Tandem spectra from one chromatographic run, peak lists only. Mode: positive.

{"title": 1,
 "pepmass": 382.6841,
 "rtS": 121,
 "ms2": [[110.072,0.24],[127.086,0.39],[130.086,0.32],[147.112,0.28],[155.081,0.54],[167.083,0.40],[178.048,0.28],[195.075,0.42],[196.059,0.44],[217.132,0.31],[229.154,1.00],[244.165,0.80],[264.131,0.23],[286.176,0.32]]}

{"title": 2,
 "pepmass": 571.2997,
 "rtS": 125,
 "ms2": [[116.069,0.10],[133.059,0.19],[187.106,0.66],[197.127,0.11],[213.086,0.13],[215.138,0.49],[230.113,1.00],[231.117,0.14],[243.134,0.24],[244.134,0.11],[258.108,0.10],[268.091,0.24],[286.102,0.19],[329.181,0.11]]}

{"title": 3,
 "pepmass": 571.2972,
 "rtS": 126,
 "ms2": [[116.069,0.11],[133.060,0.10],[185.053,0.12],[187.107,0.83],[213.087,0.16],[215.137,0.60],[217.131,0.10],[230.113,1.00],[231.115,0.12],[240.096,0.10],[243.132,0.25],[268.092,0.40],[286.103,0.21],[367.155,0.10]]}

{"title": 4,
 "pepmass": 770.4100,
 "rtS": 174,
 "ms2": [[211.143,0.16],[229.155,0.07],[296.159,0.09],[314.169,0.07],[324.153,0.08],[395.229,0.10],[463.221,0.08],[496.276,0.34],[497.279,0.10],[542.266,0.07],[560.274,1.00],[561.277,0.39],[562.276,0.09],[770.411,0.41]]}

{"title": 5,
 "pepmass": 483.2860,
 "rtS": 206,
 "ms2": [[86.097,0.09],[98.060,0.08],[126.056,0.08],[183.150,0.28],[195.113,0.08],[211.144,0.25],[215.139,1.00],[216.143,0.12],[294.181,0.09],[308.197,0.16],[312.190,0.09],[365.218,0.06],[391.234,0.10],[409.244,0.14]]}

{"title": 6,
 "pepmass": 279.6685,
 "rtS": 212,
 "ms2": [[98.060,0.08],[103.054,0.26],[120.081,1.00],[121.084,0.11],[166.088,0.07],[169.132,0.06],[171.150,0.47],[172.154,0.06],[180.101,0.07],[182.118,0.26],[197.129,0.06],[199.145,0.17],[201.122,0.07],[263.138,0.12]]}

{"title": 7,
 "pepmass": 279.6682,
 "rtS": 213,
 "ms2": [[93.070,0.06],[98.062,0.06],[103.055,0.17],[120.081,1.00],[121.085,0.11],[126.055,0.05],[169.133,0.09],[171.149,0.52],[172.153,0.10],[180.102,0.07],[182.118,0.18],[195.112,0.06],[199.144,0.16],[263.137,0.16]]}

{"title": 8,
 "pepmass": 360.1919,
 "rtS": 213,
 "ms2": [[110.070,0.18],[120.079,0.27],[130.068,0.45],[155.060,0.32],[163.091,0.17],[168.072,0.25],[169.077,1.00],[170.077,0.20],[184.046,0.21],[185.068,0.17],[218.137,0.20],[253.145,0.22],[263.139,0.52],[314.128,0.36]]}

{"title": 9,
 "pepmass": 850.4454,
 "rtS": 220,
 "ms2": [[132.081,0.21],[201.138,0.48],[229.134,0.37],[230.112,0.48],[257.129,0.86],[258.130,0.23],[326.208,0.20],[349.223,0.20],[360.192,0.26],[377.216,0.22],[411.201,0.43],[593.344,0.29],[621.339,0.52],[850.445,1.00]]}

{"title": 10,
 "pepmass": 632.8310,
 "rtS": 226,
 "ms2": [[147.077,0.30],[155.081,0.19],[183.149,0.24],[211.143,0.11],[217.133,0.20],[227.102,0.14],[229.154,0.21],[244.129,1.00],[245.130,0.19],[252.133,0.14],[263.140,0.11],[337.222,0.28],[360.191,0.11],[365.216,0.18]]}

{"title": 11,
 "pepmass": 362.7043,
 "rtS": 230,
 "ms2": [[116.071,0.74],[120.081,0.24],[127.087,0.36],[155.082,0.77],[183.149,0.51],[217.133,1.00],[218.137,0.17],[240.169,0.14],[245.127,0.57],[252.133,0.16],[257.126,0.10],[284.139,0.12],[302.149,0.16],[337.221,0.11]]}

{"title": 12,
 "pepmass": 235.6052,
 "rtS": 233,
 "ms2": [[84.042,0.04],[84.082,0.13],[132.043,0.03],[140.050,0.39],[141.053,0.03],[166.050,0.04],[167.060,1.00],[168.062,0.15],[169.075,0.05],[185.071,0.60],[186.072,0.10],[195.054,0.07],[212.083,0.06],[213.064,0.13]]}

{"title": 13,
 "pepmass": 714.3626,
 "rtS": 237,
 "ms2": [[130.050,0.07],[147.076,0.32],[183.148,0.15],[211.145,0.07],[217.133,0.10],[222.101,0.07],[227.104,0.09],[229.156,0.15],[244.129,1.00],[245.131,0.16],[261.124,0.08],[326.206,0.07],[337.222,0.13],[365.216,0.09]]}

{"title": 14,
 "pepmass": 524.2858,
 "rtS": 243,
 "ms2": [[130.065,0.25],[155.060,0.32],[169.076,0.79],[181.097,0.65],[215.139,1.00],[225.138,0.67],[266.128,0.40],[282.159,0.83],[283.163,0.18],[310.155,0.87],[311.157,0.23],[395.227,0.60],[411.202,0.46],[412.205,0.14]]}

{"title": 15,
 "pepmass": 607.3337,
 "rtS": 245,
 "ms2": [[136.075,0.22],[155.081,0.24],[183.148,0.29],[185.163,0.18],[211.141,0.16],[213.086,0.17],[213.160,0.17],[217.133,0.17],[229.152,0.25],[230.113,1.00],[245.128,0.15],[252.135,0.16],[337.220,0.19],[365.217,0.15]]}

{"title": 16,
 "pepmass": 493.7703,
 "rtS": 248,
 "ms2": [[116.071,0.77],[136.075,1.00],[155.082,0.95],[183.150,0.47],[211.144,0.19],[217.133,0.83],[227.118,0.22],[229.152,0.20],[235.144,0.32],[245.128,0.62],[252.136,0.27],[337.222,0.69],[365.215,0.20],[399.200,0.35]]}

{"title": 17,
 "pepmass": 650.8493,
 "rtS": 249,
 "ms2": [[116.070,0.67],[136.073,0.37],[169.134,0.38],[183.148,0.94],[197.129,0.44],[211.143,0.59],[213.087,0.40],[215.138,0.52],[229.152,1.00],[230.113,0.85],[244.130,0.56],[300.190,0.38],[326.205,0.51],[337.224,0.43]]}

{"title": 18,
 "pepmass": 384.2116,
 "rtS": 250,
 "ms2": [[110.070,0.30],[116.070,0.29],[120.080,0.23],[130.061,0.28],[139.050,0.42],[182.084,0.19],[207.113,0.57],[215.139,1.00],[224.116,0.49],[225.120,0.21],[227.082,0.30],[239.136,0.19],[267.132,0.48],[301.124,0.35]]}

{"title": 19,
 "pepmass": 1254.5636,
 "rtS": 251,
 "ms2": [[183.147,0.27],[211.144,0.32],[229.154,0.41],[326.205,0.43],[334.154,0.31],[358.212,0.22],[360.192,0.44],[576.299,1.00],[577.304,0.34],[679.270,0.34],[691.322,0.24],[889.426,0.25],[890.423,0.22],[1254.559,0.66]]}

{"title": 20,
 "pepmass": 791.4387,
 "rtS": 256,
 "ms2": [[169.132,0.15],[229.152,0.12],[244.128,1.00],[245.131,0.15],[284.123,0.09],[324.205,0.18],[352.201,0.67],[353.204,0.13],[415.219,0.09],[440.250,0.14],[449.254,0.14],[548.321,0.18],[549.326,0.10],[791.436,0.11]]}

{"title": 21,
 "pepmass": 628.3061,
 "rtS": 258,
 "ms2": [[116.071,0.28],[169.076,0.14],[183.149,0.65],[211.143,0.55],[229.153,0.66],[263.138,0.13],[275.113,1.00],[276.117,0.14],[303.107,0.54],[326.207,0.18],[360.190,0.15],[374.184,0.47],[400.158,0.25],[402.177,0.24]]}

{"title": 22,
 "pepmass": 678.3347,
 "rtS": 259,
 "ms2": [[116.071,0.10],[183.148,0.32],[211.144,0.27],[212.117,0.08],[229.154,0.18],[258.061,0.08],[325.139,1.00],[325.199,0.10],[326.143,0.25],[326.205,0.16],[353.134,0.40],[353.195,0.10],[354.136,0.08],[450.189,0.08]]}

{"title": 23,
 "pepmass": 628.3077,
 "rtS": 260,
 "ms2": [[116.070,0.27],[155.080,0.14],[183.149,0.96],[211.144,0.65],[229.153,0.60],[274.128,0.15],[275.114,1.00],[276.118,0.29],[302.121,0.18],[303.107,0.67],[326.204,0.29],[360.189,0.15],[374.186,0.16],[400.163,0.27]]}

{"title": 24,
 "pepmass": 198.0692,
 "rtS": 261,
 "ms2": [[128.051,0.05],[130.067,0.12],[141.055,0.05],[154.065,0.34],[155.067,0.15],[156.075,0.06],[169.076,0.19],[170.082,0.24],[173.029,0.16],[179.061,0.06],[181.076,1.00],[182.083,0.58],[183.086,0.12],[186.037,0.12]]}

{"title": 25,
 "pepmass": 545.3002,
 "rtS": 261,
 "ms2": [[116.071,0.39],[181.095,0.38],[183.148,0.24],[215.139,0.43],[217.132,0.22],[229.153,1.00],[238.098,0.52],[245.127,0.21],[282.160,0.61],[283.158,0.24],[298.175,0.30],[395.223,0.44],[524.287,0.38],[525.289,0.30]]}

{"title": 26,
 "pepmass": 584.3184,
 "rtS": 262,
 "ms2": [[116.071,0.21],[164.046,0.09],[183.149,0.55],[211.143,0.41],[229.154,0.19],[231.123,1.00],[232.123,0.17],[259.119,0.35],[260.119,0.10],[263.138,0.22],[326.206,0.20],[356.171,0.09],[360.189,0.21],[361.193,0.10]]}

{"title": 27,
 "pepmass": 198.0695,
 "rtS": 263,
 "ms2": [[110.074,0.06],[114.045,0.06],[130.063,0.17],[141.054,0.07],[154.066,0.43],[155.071,0.18],[169.074,0.20],[170.082,0.23],[173.029,0.13],[179.063,0.06],[181.075,1.00],[182.082,0.69],[183.085,0.17],[186.036,0.15]]}

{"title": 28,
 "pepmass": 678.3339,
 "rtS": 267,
 "ms2": [[116.070,0.12],[183.149,0.57],[184.152,0.09],[211.144,0.50],[229.153,0.18],[240.052,0.07],[258.060,0.21],[325.139,1.00],[326.143,0.18],[326.206,0.29],[353.135,0.51],[354.138,0.08],[450.188,0.10],[563.270,0.09]]}

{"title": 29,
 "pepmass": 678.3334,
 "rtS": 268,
 "ms2": [[116.071,0.13],[183.148,0.62],[184.151,0.11],[211.143,0.62],[212.146,0.08],[229.154,0.14],[240.051,0.08],[258.062,0.14],[325.139,1.00],[326.142,0.23],[326.206,0.25],[353.135,0.58],[354.138,0.12],[450.188,0.15]]}

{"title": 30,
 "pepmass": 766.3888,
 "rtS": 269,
 "ms2": [[211.125,0.11],[229.155,0.21],[259.121,0.45],[260.124,0.10],[326.206,0.11],[356.175,0.77],[357.178,0.17],[384.168,0.36],[385.171,0.20],[441.186,0.14],[538.242,0.13],[669.337,0.37],[670.343,0.15],[766.388,1.00]]}

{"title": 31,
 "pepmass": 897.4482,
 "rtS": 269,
 "ms2": [[217.128,0.26],[227.101,0.22],[229.154,0.45],[310.156,1.00],[310.199,0.23],[326.206,0.34],[327.210,0.21],[344.180,0.69],[345.184,0.22],[407.204,0.27],[554.272,0.29],[588.298,0.38],[589.309,0.23],[897.449,0.32]]}

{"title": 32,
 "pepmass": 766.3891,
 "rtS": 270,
 "ms2": [[183.149,0.21],[229.154,0.22],[244.128,0.13],[259.122,0.65],[356.174,0.85],[357.177,0.21],[360.190,0.18],[384.170,0.57],[385.172,0.19],[441.188,0.18],[538.245,0.12],[669.335,0.48],[670.339,0.16],[766.388,1.00]]}

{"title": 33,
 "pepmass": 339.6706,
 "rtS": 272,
 "ms2": [[116.070,0.29],[167.060,0.86],[185.070,0.63],[195.054,0.11],[212.055,0.20],[212.080,0.11],[213.066,0.22],[231.122,0.15],[240.050,0.23],[257.074,0.15],[258.062,0.72],[296.102,0.27],[325.139,1.00],[326.142,0.16]]}

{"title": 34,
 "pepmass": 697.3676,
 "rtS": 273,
 "ms2": [[116.069,0.03],[126.054,0.06],[195.112,0.04],[211.123,0.16],[229.155,0.06],[263.139,0.49],[264.142,0.08],[310.189,0.16],[311.194,0.04],[338.184,0.21],[339.183,0.05],[360.190,1.00],[361.193,0.24],[362.197,0.03]]}

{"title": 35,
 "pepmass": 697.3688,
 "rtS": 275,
 "ms2": [[126.055,0.07],[183.150,0.07],[195.112,0.07],[211.124,0.13],[229.151,0.08],[244.132,0.05],[263.139,0.51],[264.142,0.12],[310.191,0.16],[311.191,0.08],[338.186,0.22],[360.191,1.00],[361.193,0.18],[362.196,0.06]]}

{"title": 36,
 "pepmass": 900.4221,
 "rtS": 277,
 "ms2": [[191.081,0.07],[219.077,1.00],[220.079,0.16],[229.156,0.12],[237.087,0.07],[304.162,0.29],[305.165,0.07],[314.167,0.08],[332.159,0.13],[360.190,0.07],[415.195,0.14],[484.213,0.10],[649.309,0.09],[649.813,0.08]]}

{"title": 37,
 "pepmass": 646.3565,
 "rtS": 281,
 "ms2": [[116.071,0.38],[160.110,0.22],[211.142,0.18],[229.153,0.23],[230.110,0.14],[259.181,0.36],[263.137,0.57],[287.176,0.15],[326.204,0.15],[360.190,1.00],[361.190,0.20],[551.261,0.30],[602.347,0.20],[644.012,0.17]]}

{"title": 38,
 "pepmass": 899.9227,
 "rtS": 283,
 "ms2": [[191.080,0.05],[219.077,1.00],[220.079,0.13],[304.164,0.20],[305.169,0.05],[332.160,0.17],[333.162,0.04],[415.196,0.06],[484.216,0.10],[649.312,0.08],[649.812,0.05],[650.314,0.03]]}

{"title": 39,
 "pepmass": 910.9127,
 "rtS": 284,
 "ms2": [[86.097,0.06],[197.127,0.07],[219.076,1.00],[220.079,0.18],[237.087,0.22],[304.164,0.25],[332.161,0.22],[344.178,0.07],[484.217,0.11],[649.812,0.08],[901.906,0.24],[902.414,0.18],[902.910,0.07],[910.916,0.80]]}

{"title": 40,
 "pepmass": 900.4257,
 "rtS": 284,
 "ms2": [[163.087,0.03],[191.081,0.06],[219.076,1.00],[220.079,0.13],[304.165,0.21],[305.168,0.04],[332.159,0.15],[333.161,0.02],[415.196,0.06],[484.217,0.07],[485.219,0.04],[649.312,0.08],[649.811,0.05],[650.309,0.03]]}

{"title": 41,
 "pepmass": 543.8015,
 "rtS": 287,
 "ms2": [[116.070,0.75],[120.055,0.42],[136.074,0.42],[183.148,0.54],[229.154,0.37],[233.139,0.73],[250.097,0.41],[252.073,0.90],[253.078,0.39],[261.132,0.49],[268.106,1.00],[278.091,0.49],[296.101,0.59],[353.227,0.62]]}

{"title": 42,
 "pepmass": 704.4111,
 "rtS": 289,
 "ms2": [[183.148,0.11],[229.154,0.19],[252.149,0.62],[253.150,0.12],[365.232,0.54],[366.241,0.16],[393.226,0.40],[394.235,0.13],[462.278,0.12],[561.355,0.27],[589.346,0.27],[590.345,0.24],[607.354,0.11],[704.411,1.00]]}

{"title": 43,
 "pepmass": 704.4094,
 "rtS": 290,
 "ms2": [[183.148,0.26],[197.130,0.23],[211.144,0.37],[229.157,0.47],[252.147,0.62],[253.148,0.19],[351.143,0.27],[352.147,0.18],[365.235,0.37],[393.224,0.27],[561.353,0.22],[589.349,0.30],[607.345,0.18],[704.408,1.00]]}

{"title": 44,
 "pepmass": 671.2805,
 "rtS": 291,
 "ms2": [[120.081,0.17],[183.148,0.15],[229.154,0.25],[252.075,0.49],[268.107,0.21],[269.112,0.11],[278.091,0.71],[279.097,0.13],[296.103,0.47],[317.144,0.10],[361.131,0.13],[376.193,0.11],[425.126,0.21],[671.271,1.00]]}

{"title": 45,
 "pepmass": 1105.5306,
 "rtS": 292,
 "ms2": [[127.107,0.10],[159.079,0.10],[215.139,0.21],[229.157,0.24],[230.113,0.12],[326.204,0.12],[613.821,0.10],[638.362,0.10],[672.272,0.10],[710.276,0.09],[1068.743,0.09],[1084.560,0.09],[1100.441,0.09],[1105.530,1.00]]}

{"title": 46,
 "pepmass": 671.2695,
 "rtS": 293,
 "ms2": [[155.082,0.09],[229.153,0.20],[230.156,0.08],[243.117,0.08],[263.134,0.13],[278.091,0.11],[280.137,0.15],[308.138,0.10],[309.146,0.09],[326.210,0.10],[360.199,0.08],[441.236,0.09],[598.241,0.10],[671.268,1.00]]}

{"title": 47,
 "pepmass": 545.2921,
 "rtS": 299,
 "ms2": [[86.095,0.08],[179.155,0.06],[229.154,0.06],[235.144,0.07],[237.118,0.10],[280.142,0.17],[281.151,0.08],[334.173,0.14],[335.174,0.06],[349.172,0.09],[402.232,0.12],[448.238,0.32],[449.245,0.09],[545.293,1.00]]}

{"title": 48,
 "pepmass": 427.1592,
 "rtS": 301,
 "ms2": [[116.073,0.16],[133.064,0.31],[167.059,0.20],[181.073,0.13],[185.070,0.42],[195.057,0.24],[213.066,0.30],[214.068,0.14],[248.117,0.24],[266.129,1.00],[266.172,0.13],[267.134,0.15],[294.121,0.14],[345.204,0.13]]}

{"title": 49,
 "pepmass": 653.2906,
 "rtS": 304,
 "ms2": [[116.071,0.07],[167.056,0.06],[183.153,0.07],[212.081,0.08],[217.116,0.38],[229.154,0.07],[296.103,0.29],[297.104,0.07],[298.153,0.10],[324.098,1.00],[325.097,0.16],[326.208,0.18],[330.198,0.06],[437.180,0.20]]}

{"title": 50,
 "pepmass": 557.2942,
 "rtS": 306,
 "ms2": [[170.115,0.15],[195.112,0.15],[213.066,0.13],[215.135,0.12],[245.126,0.14],[263.138,1.00],[264.112,0.68],[265.118,0.43],[280.141,0.15],[292.106,0.51],[293.107,0.14],[295.164,0.24],[360.191,0.90],[361.192,0.25]]}

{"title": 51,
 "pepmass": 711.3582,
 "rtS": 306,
 "ms2": [[110.072,0.19],[116.072,0.27],[183.150,0.66],[211.143,1.00],[229.156,0.52],[244.132,0.19],[291.085,0.36],[326.205,0.49],[358.165,0.84],[359.170,0.49],[360.183,0.28],[386.160,0.54],[387.161,0.23],[491.225,0.20]]}

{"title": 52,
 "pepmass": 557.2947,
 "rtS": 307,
 "ms2": [[126.054,0.09],[156.079,0.10],[168.072,0.09],[170.117,0.19],[198.114,0.10],[263.137,1.00],[264.113,0.30],[264.141,0.19],[280.144,0.26],[292.108,0.15],[295.164,0.29],[308.137,0.11],[360.189,0.74],[361.197,0.18]]}

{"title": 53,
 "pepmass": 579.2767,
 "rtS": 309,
 "ms2": [[110.068,0.19],[146.059,0.11],[229.157,0.16],[231.072,0.11],[235.097,0.11],[263.134,0.15],[277.140,0.14],[335.156,0.16],[382.177,0.14],[432.206,0.54],[433.213,0.16],[434.204,0.11],[484.188,0.12],[579.275,1.00]]}

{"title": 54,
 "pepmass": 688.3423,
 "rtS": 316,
 "ms2": [[116.070,0.11],[183.150,0.41],[211.142,0.49],[212.147,0.12],[213.118,0.08],[229.153,0.10],[268.072,0.10],[326.205,0.25],[335.150,1.00],[336.152,0.28],[363.143,0.61],[364.148,0.18],[385.185,0.09],[460.195,0.17]]}

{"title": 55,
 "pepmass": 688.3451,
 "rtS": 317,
 "ms2": [[116.070,0.27],[183.149,0.65],[211.141,0.65],[229.155,0.32],[268.071,0.45],[326.207,0.33],[327.216,0.21],[335.151,1.00],[336.152,0.38],[363.143,0.69],[364.140,0.28],[460.191,0.28],[602.013,0.25],[686.419,0.18]]}

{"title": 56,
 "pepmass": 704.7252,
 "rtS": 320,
 "ms2": [[120.079,0.42],[143.116,0.32],[169.099,0.40],[171.112,0.31],[186.124,1.00],[189.123,0.46],[214.119,0.79],[228.132,0.31],[263.138,0.33],[299.169,0.38],[327.199,0.40],[328.163,0.32],[342.180,0.33],[427.233,0.35]]}

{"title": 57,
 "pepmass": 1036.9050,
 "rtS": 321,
 "ms2": [[186.086,0.51],[189.123,1.00],[214.116,0.32],[242.145,0.31],[285.158,0.43],[299.169,0.33],[303.166,0.85],[304.170,0.37],[416.249,0.52],[429.215,0.39],[487.283,0.50],[528.279,0.39],[656.333,0.41],[869.447,0.37]]}

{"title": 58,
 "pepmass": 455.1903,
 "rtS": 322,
 "ms2": [[99.061,0.22],[109.069,0.24],[156.073,0.25],[157.107,0.33],[167.059,0.28],[185.074,0.33],[210.187,0.24],[213.065,0.24],[261.150,0.44],[266.211,0.26],[280.142,1.00],[281.148,0.39],[296.100,0.21],[308.139,0.29]]}

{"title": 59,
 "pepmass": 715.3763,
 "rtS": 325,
 "ms2": [[110.071,0.18],[126.053,0.17],[263.139,0.41],[279.172,0.25],[308.101,0.21],[310.191,0.29],[360.190,1.00],[641.157,0.18],[644.161,0.58],[645.171,0.20],[646.152,0.30],[657.161,0.31],[659.160,0.17],[697.363,0.41]]}

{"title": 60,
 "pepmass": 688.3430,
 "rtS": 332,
 "ms2": [[116.070,0.13],[183.149,0.68],[184.151,0.09],[211.143,0.80],[212.145,0.08],[229.154,0.09],[250.059,0.11],[268.070,0.24],[326.204,0.21],[335.149,1.00],[336.151,0.25],[363.144,0.55],[364.146,0.16],[460.196,0.19]]}

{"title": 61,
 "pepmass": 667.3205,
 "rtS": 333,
 "ms2": [[126.051,0.06],[129.103,0.07],[185.071,0.14],[229.149,0.06],[263.138,0.10],[264.112,1.00],[265.115,0.30],[266.125,0.08],[292.108,0.98],[293.108,0.28],[360.194,0.14],[574.578,0.06],[622.022,0.23],[623.038,0.08]]}

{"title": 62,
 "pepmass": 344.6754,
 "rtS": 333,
 "ms2": [[105.033,0.43],[110.074,0.06],[116.071,0.31],[117.074,0.07],[222.067,0.08],[250.060,0.31],[251.061,0.11],[264.195,0.06],[267.088,0.16],[268.070,0.70],[269.072,0.06],[324.219,0.05],[335.147,1.00],[336.153,0.24]]}

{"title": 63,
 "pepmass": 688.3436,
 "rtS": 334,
 "ms2": [[116.070,0.12],[183.149,0.79],[184.152,0.09],[211.144,0.66],[212.146,0.08],[229.153,0.12],[250.060,0.16],[268.070,0.31],[326.207,0.20],[335.149,1.00],[336.150,0.27],[363.144,0.65],[364.147,0.15],[460.195,0.13]]}

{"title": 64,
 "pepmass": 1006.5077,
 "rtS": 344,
 "ms2": [[126.055,0.22],[136.058,0.02],[138.055,0.19],[144.064,0.05],[168.065,0.19],[186.075,0.24],[187.078,0.03],[204.086,1.00],[205.089,0.11],[366.139,0.76],[366.200,0.02],[367.142,0.15],[368.141,0.02],[388.280,0.02]]}

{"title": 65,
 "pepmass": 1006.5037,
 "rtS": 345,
 "ms2": [[126.056,0.19],[138.055,0.13],[139.057,0.02],[144.066,0.03],[168.065,0.16],[186.076,0.27],[187.081,0.04],[204.086,1.00],[205.089,0.09],[366.138,0.66],[367.142,0.11],[368.140,0.04],[501.333,0.03],[622.021,0.02]]}

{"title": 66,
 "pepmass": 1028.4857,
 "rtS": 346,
 "ms2": [[159.997,0.10],[204.080,0.11],[212.050,0.09],[339.218,0.16],[409.174,0.36],[410.184,0.13],[421.236,0.10],[453.187,0.12],[619.260,0.08],[719.078,0.08],[801.131,0.10],[885.131,0.09],[895.100,0.09],[1028.489,1.00]]}

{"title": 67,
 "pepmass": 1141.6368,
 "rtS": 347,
 "ms2": [[228.134,0.44],[260.163,0.36],[285.154,0.54],[299.170,0.39],[359.229,0.65],[413.208,0.50],[473.271,0.94],[495.251,0.39],[512.279,1.00],[699.378,0.53],[771.429,0.44],[772.432,0.37],[971.533,0.42],[1012.076,0.42]]}

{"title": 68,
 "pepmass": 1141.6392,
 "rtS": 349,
 "ms2": [[171.113,0.35],[189.121,0.72],[228.136,0.41],[260.158,0.51],[285.155,0.60],[308.144,0.39],[342.182,0.35],[359.231,0.46],[473.272,1.00],[699.882,0.53],[971.520,0.52],[1012.064,0.37],[1047.578,0.41],[1098.625,0.36]]}

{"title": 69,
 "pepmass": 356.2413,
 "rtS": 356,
 "ms2": [[183.054,0.05],[211.050,0.09],[248.200,0.05],[255.090,0.04],[281.092,0.04],[282.102,0.27],[283.103,0.07],[310.096,1.00],[311.098,0.26],[324.214,0.09],[328.106,0.13],[329.107,0.04],[338.092,0.04],[356.241,0.03]]}

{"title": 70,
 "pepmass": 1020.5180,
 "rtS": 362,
 "ms2": [[120.087,0.06],[126.053,0.12],[138.054,0.21],[168.066,0.07],[186.076,0.17],[204.085,1.00],[205.085,0.12],[343.132,0.10],[366.141,0.61],[367.139,0.08],[368.137,0.06],[604.358,0.08],[765.342,0.09],[969.118,0.06]]}

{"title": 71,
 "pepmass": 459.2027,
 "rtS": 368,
 "ms2": [[167.060,0.07],[185.072,0.09],[186.072,0.04],[195.053,0.10],[200.115,0.04],[213.064,0.09],[214.073,0.04],[223.114,0.04],[248.113,0.12],[266.128,1.00],[267.131,0.17],[286.922,0.04],[380.091,0.04],[440.706,0.03]]}

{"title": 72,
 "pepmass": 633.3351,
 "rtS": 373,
 "ms2": [[116.068,0.06],[136.074,0.04],[183.149,0.12],[185.071,0.04],[195.105,0.04],[211.145,0.13],[229.154,0.09],[280.143,1.00],[281.147,0.23],[282.150,0.05],[308.138,0.64],[309.141,0.15],[326.204,0.08],[405.187,0.06]]}

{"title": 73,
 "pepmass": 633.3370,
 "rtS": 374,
 "ms2": [[129.103,0.05],[183.151,0.20],[211.143,0.18],[212.083,0.06],[213.064,0.06],[229.155,0.10],[262.325,0.04],[280.143,1.00],[281.146,0.37],[308.139,0.92],[309.138,0.14],[326.205,0.09],[327.182,0.05],[399.087,0.05]]}

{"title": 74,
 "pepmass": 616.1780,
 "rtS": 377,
 "ms2": [[126.060,0.15],[126.103,0.15],[130.046,0.16],[164.935,0.15],[226.153,0.13],[267.066,0.15],[291.937,0.14],[328.162,0.14],[437.146,0.15],[498.143,0.17],[557.157,0.57],[558.162,0.28],[614.174,0.16],[616.172,1.00]]}

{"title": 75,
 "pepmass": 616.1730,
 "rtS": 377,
 "ms2": [[110.072,0.07],[133.092,0.08],[136.059,0.08],[183.152,0.07],[217.102,0.09],[229.161,0.07],[319.708,0.08],[357.151,0.11],[360.388,0.11],[390.360,0.09],[540.014,0.15],[557.159,0.39],[614.176,0.10],[616.173,1.00]]}

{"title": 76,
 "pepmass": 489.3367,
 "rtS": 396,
 "ms2": [[114.148,0.13],[120.074,0.13],[159.065,0.13],[160.060,0.13],[164.958,0.13],[169.104,0.15],[201.165,0.13],[247.112,0.13],[269.952,0.18],[286.055,0.13],[361.162,0.26],[387.455,0.15],[419.200,0.13],[489.337,1.00]]}

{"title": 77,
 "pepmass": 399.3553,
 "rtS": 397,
 "ms2": [[84.080,0.90],[103.006,0.36],[109.106,0.33],[114.967,0.35],[118.966,0.33],[129.103,0.95],[130.085,0.81],[133.065,0.33],[133.968,0.67],[147.113,0.69],[271.090,0.35],[297.973,0.37],[329.193,0.44],[399.353,1.00]]}

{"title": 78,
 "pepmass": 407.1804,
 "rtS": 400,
 "ms2": [[84.044,0.12],[89.061,0.12],[110.070,0.13],[147.067,0.12],[156.977,0.14],[164.094,0.12],[199.008,0.12],[234.102,0.13],[265.189,0.15],[279.157,0.13],[304.854,0.12],[361.294,0.13],[367.186,0.12],[407.180,1.00]]}

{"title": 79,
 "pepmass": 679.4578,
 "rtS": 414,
 "ms2": [[86.096,0.03],[223.141,0.03],[270.116,0.04],[311.691,0.04],[321.089,0.03],[335.250,0.03],[349.052,0.03],[365.129,0.05],[424.157,0.03],[455.683,0.04],[459.139,0.03],[513.779,0.03],[558.037,0.03],[679.459,1.00]]}

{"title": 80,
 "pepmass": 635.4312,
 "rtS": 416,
 "ms2": [[156.074,0.05],[217.116,0.05],[221.139,0.05],[237.132,0.05],[281.774,0.05],[310.198,0.05],[323.200,0.05],[348.062,0.05],[357.225,0.08],[365.133,0.11],[366.130,0.05],[523.448,0.05],[555.013,0.05],[635.432,1.00]]}

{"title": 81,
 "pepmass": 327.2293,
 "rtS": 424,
 "ms2": [[59.948,0.09],[91.062,0.08],[121.102,0.07],[178.175,0.08],[182.934,0.08],[183.050,0.08],[195.077,0.08],[197.142,0.10],[204.986,0.08],[211.142,0.08],[226.958,0.08],[282.155,0.07],[325.209,0.08],[327.227,1.00]]}

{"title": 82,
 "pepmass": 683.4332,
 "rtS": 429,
 "ms2": [[88.047,0.10],[209.119,0.11],[275.081,0.09],[301.147,0.09],[316.122,0.10],[316.960,0.10],[347.242,0.12],[355.229,0.09],[364.202,0.11],[370.228,0.09],[378.268,0.09],[385.183,0.15],[653.841,0.10],[683.431,1.00]]}

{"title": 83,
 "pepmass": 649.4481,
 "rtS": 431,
 "ms2": [[184.130,0.03],[186.115,0.03],[214.960,0.02],[255.055,0.03],[277.175,0.03],[303.187,0.03],[313.206,0.03],[325.277,0.03],[327.234,0.04],[371.165,0.03],[385.175,0.03],[438.194,0.03],[585.359,0.03],[649.448,1.00]]}

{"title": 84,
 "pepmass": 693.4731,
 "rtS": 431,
 "ms2": [[116.070,0.17],[121.104,0.11],[230.104,0.11],[231.179,0.11],[231.218,0.12],[301.137,0.15],[323.247,0.19],[349.275,0.12],[353.164,0.15],[365.196,0.13],[417.092,0.12],[419.176,0.14],[514.613,0.13],[693.472,1.00]]}

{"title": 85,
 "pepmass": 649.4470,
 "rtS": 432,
 "ms2": [[187.052,0.05],[223.124,0.04],[233.192,0.06],[237.956,0.04],[284.111,0.04],[292.913,0.05],[301.133,0.06],[305.212,0.05],[343.221,0.05],[370.266,0.04],[507.245,0.04],[562.191,0.05],[647.392,0.05],[649.453,1.00]]}

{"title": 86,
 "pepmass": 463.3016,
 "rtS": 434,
 "ms2": [[95.046,0.05],[127.035,0.06],[156.074,0.06],[162.910,0.05],[166.934,0.05],[186.092,0.07],[193.127,0.05],[199.094,0.05],[211.029,0.04],[279.151,0.06],[337.155,0.06],[345.234,0.05],[377.201,0.07],[463.302,1.00]]}

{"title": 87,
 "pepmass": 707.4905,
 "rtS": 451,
 "ms2": [[121.067,0.04],[129.042,0.03],[141.107,0.04],[164.079,0.03],[184.883,0.03],[283.261,0.04],[284.255,0.04],[327.231,0.05],[346.128,0.03],[405.290,0.03],[561.107,0.03],[699.344,0.03],[704.041,0.03],[707.487,1.00]]}

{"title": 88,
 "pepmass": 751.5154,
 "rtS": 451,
 "ms2": [[89.066,0.08],[99.873,0.05],[143.910,0.05],[146.918,0.05],[165.086,0.05],[173.128,0.05],[263.234,0.05],[321.269,0.05],[351.049,0.05],[401.931,0.05],[463.716,0.07],[549.323,0.08],[671.231,0.06],[751.514,1.00]]}

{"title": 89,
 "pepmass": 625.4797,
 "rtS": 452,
 "ms2": [[327.227,0.11],[328.229,0.03],[331.954,0.03],[351.958,0.04],[393.968,0.04],[415.969,0.04],[455.985,0.03],[475.990,0.04],[477.987,0.08],[540.004,0.15],[541.006,0.07],[558.014,0.03],[622.028,1.00],[623.030,0.58]]}

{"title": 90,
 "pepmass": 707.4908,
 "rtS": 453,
 "ms2": [[87.045,0.04],[136.060,0.03],[165.084,0.04],[175.149,0.03],[199.235,0.03],[247.202,0.03],[321.239,0.03],[322.238,0.03],[327.234,0.03],[334.770,0.03],[435.261,0.03],[504.312,0.03],[665.357,0.03],[707.488,1.00]]}

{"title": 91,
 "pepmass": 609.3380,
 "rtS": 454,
 "ms2": [[95.085,0.02],[137.091,0.02],[159.062,0.02],[163.146,0.02],[177.121,0.02],[249.100,0.02],[305.250,0.02],[309.210,0.03],[327.225,0.19],[328.234,0.09],[329.238,0.02],[338.205,0.03],[339.251,0.03],[609.336,1.00]]}

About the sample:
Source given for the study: environmental samples
Mass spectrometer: maXis
Preparation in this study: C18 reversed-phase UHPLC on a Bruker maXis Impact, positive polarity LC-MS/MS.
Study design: Bacteria isolated from several cave sites were profiled by untargeted LC-MS/MS metabolomics. Samples were run on multi-well plates together with blank and wash runs.
Run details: setting: cave; material: bacterial isolate
Title: Cave Bacteria Metabolic Profiling
Keywords: Cave Bacteria
